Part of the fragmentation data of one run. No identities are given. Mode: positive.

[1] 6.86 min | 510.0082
117.092:21 133.087:31 228.913:27 232.922:31 281.243:11 297.281:20 297.937:12 301.283:18 315.188:18 321.929:25 327.204:42 330.872:20 333.122:18 340.919:20 341.943:21 350.859:10 377.832:20 377.888:14 399.188:11 403.654:22 416.836:19 417.819:18 435.791:27 444.801:20 453.959:17 454.815:14 472.791:18 481.039:13 490.830:16 498.497:19 507.502:100 507.820:17 508.001:30 508.153:18

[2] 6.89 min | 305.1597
186.993:11 199.181:11 275.921:9 289.100:12 303.258:6 305.159:100

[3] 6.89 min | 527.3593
89.062:13 101.059:14 133.085:10 137.064:14 161.047:14 162.991:11 177.113:15 265.161:11 266.152:8 271.140:11 284.237:10 311.291:10 312.300:8 327.212:14 330.211:9 331.702:12 377.246:10 382.851:12 449.307:21 462.819:11 474.896:10 478.128:10 481.264:8 498.328:14 505.055:17 507.284:14 507.515:11 508.192:12 513.778:10 514.769:11 516.503:9 516.925:10 525.288:11 525.360:37 525.859:25 527.352:100

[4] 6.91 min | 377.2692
166.086:74 204.875:97 259.165:83 281.886:100 299.888:52 315.193:92 322.857:85 331.345:91 341.233:83 361.902:14 372.767:78

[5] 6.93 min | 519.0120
133.089:24 144.078:22 196.082:16 206.995:16 207.047:17 244.122:13 247.054:13 251.087:19 265.951:15 281.258:10 311.297:12 321.929:11 350.921:12 351.219:15 357.298:15 377.317:10 383.959:16 404.481:19 417.214:18 421.244:12 428.828:11 442.491:19 451.482:15 488.913:16 492.815:11 498.494:50 498.860:13 499.340:15 499.526:18 507.492:100 507.582:16 507.994:22 510.514:13 514.015:14 516.351:48 517.360:21

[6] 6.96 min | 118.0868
117.956:11 118.033:12 118.088:100

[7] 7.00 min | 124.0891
123.092:22 124.040:9 124.088:100

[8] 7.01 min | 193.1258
174.964:72 174.981:64 175.948:100 181.962:62

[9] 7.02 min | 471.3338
249.154:22 270.857:22 280.052:9 283.189:37 311.299:23 321.959:13 335.375:39 351.871:28 356.349:66 368.362:28 407.285:39 409.270:22 421.835:35 436.723:19 463.501:44 468.439:100 469.313:22 469.379:16 469.451:71 469.660:10 469.737:7

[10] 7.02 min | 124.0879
123.093:9 124.087:100 124.123:11

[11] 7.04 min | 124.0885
106.961:8 124.088:100

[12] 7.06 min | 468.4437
269.249:24 270.999:12 286.158:18 300.304:19 312.297:12 313.863:25 328.318:37 368.353:40 411.790:20 425.515:12 433.223:7 447.852:8 447.881:6 450.254:13 466.159:12 466.216:15 466.384:18 468.441:100

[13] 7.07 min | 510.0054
175.090:18 191.018:25 228.187:18 232.129:24 256.239:12 265.192:15 269.264:19 283.175:20 284.883:16 287.143:16 312.289:29 314.884:9 327.914:13 365.140:20 367.166:17 378.320:24 388.790:25 413.361:13 425.213:27 436.770:13 450.756:13 453.289:10 454.940:11 471.299:13 482.128:16 484.914:5 489.059:20 493.339:11 498.504:17 507.428:14 507.500:100 508.303:26

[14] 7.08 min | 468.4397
100.991:20 137.134:23 261.878:21 277.104:20 302.906:21 311.301:10 327.302:15 353.373:25 368.349:42 373.297:14 374.954:15 384.840:11 400.852:23 420.349:12 421.829:14 432.816:13 445.315:19 446.743:17 468.436:100

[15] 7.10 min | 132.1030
86.093:22 115.963:22 116.973:32 119.972:15 132.104:100

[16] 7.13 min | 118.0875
100.027:23 118.087:100

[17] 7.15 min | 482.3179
115.072:41 163.108:29 233.066:23 241.077:19 309.288:18 395.337:16 426.360:22 428.503:10 437.088:13 446.760:30 452.372:22 457.313:24 465.371:19 469.899:26 480.311:32 482.316:100

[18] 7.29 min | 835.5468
83.012:2 99.045:4 118.970:2 158.121:3 170.090:2 199.174:3 310.275:2 337.326:3 377.234:3 392.937:3 439.195:3 447.318:3 457.225:2 518.294:3 523.169:2 543.731:2 553.398:2 585.728:3 593.352:2 601.954:2 622.401:2 663.380:3 680.258:2 680.956:2 691.419:2 692.431:2 705.416:2 707.063:2 779.766:2 788.231:3 790.420:2 802.468:2 815.440:2 832.616:2 833.497:3 835.538:100

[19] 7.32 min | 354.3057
116.073:100 162.998:31 249.233:34 313.298:31 315.320:8 331.329:34 337.222:39 349.316:24 350.314:21 352.216:9 354.310:76

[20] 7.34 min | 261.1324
137.877:2 167.099:14 168.984:9 183.036:6 238.913:8 259.171:9 261.131:100

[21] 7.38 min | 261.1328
238.915:13 250.125:8 259.164:7 261.132:100

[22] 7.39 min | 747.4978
133.083:15 171.099:13 178.122:11 218.097:30 233.070:29 287.190:14 298.070:18 309.279:27 311.291:9 326.304:12 339.320:11 404.746:16 455.882:10 478.766:12 481.795:11 523.781:20 524.775:14 538.819:12 542.098:20 591.769:11 595.766:12 633.839:18 639.886:25 657.362:9 668.662:9 682.582:16 691.647:13 700.890:11 712.253:17 725.589:10 732.763:19 737.483:14 737.988:19 739.504:14 744.484:17 747.498:100

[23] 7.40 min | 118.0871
100.030:11 118.086:100

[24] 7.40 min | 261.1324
156.891:13 184.097:16 208.009:7 215.129:13 218.932:12 220.911:9 221.128:10 238.914:10 251.921:11 261.134:100

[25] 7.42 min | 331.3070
83.085:69 85.048:96 99.067:62 113.083:86 213.086:100 217.074:73 217.166:82 230.198:58 284.813:51 313.201:35 313.305:50

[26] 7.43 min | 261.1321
164.106:9 175.984:10 184.094:11 201.109:10 261.131:100

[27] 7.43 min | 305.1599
158.968:14 198.859:12 251.015:8 252.805:13 285.278:3 288.245:10 288.903:10 305.158:100

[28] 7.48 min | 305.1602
83.019:11 151.007:10 230.873:16 236.992:6 239.175:22 303.161:16 303.304:15 305.156:100

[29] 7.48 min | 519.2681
89.059:12 117.092:11 129.048:12 133.062:6 177.114:14 178.118:9 199.122:9 218.939:11 233.068:7 250.921:14 261.998:17 307.264:9 313.312:11 319.236:10 339.073:5 342.916:7 344.883:8 364.181:6 421.239:9 451.162:8 474.935:5 481.272:10 482.742:9 484.785:10 492.331:4 497.273:5 498.263:6 498.497:7 499.271:10 503.304:10 507.505:32 510.369:11 510.583:6 516.492:11 517.378:7 519.265:100

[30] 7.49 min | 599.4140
77.046:4 89.063:18 117.095:19 159.134:10 160.142:12 177.110:10 177.136:15 226.914:7 234.186:4 239.163:8 265.167:10 267.028:9 274.848:6 289.202:8 311.300:8 335.071:7 401.116:9 465.333:6 468.487:7 485.323:8 487.318:7 517.335:5 538.018:9 564.683:11 587.879:14 599.408:100

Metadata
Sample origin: Homo sapiens
Acquired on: maXis
This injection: clinical group: healthy; extract: ethanol-water 1:1; material: facial skin swab; method: C18 reverse phase, ESI positive, maXis
Title: Shiseido skin samples
Repository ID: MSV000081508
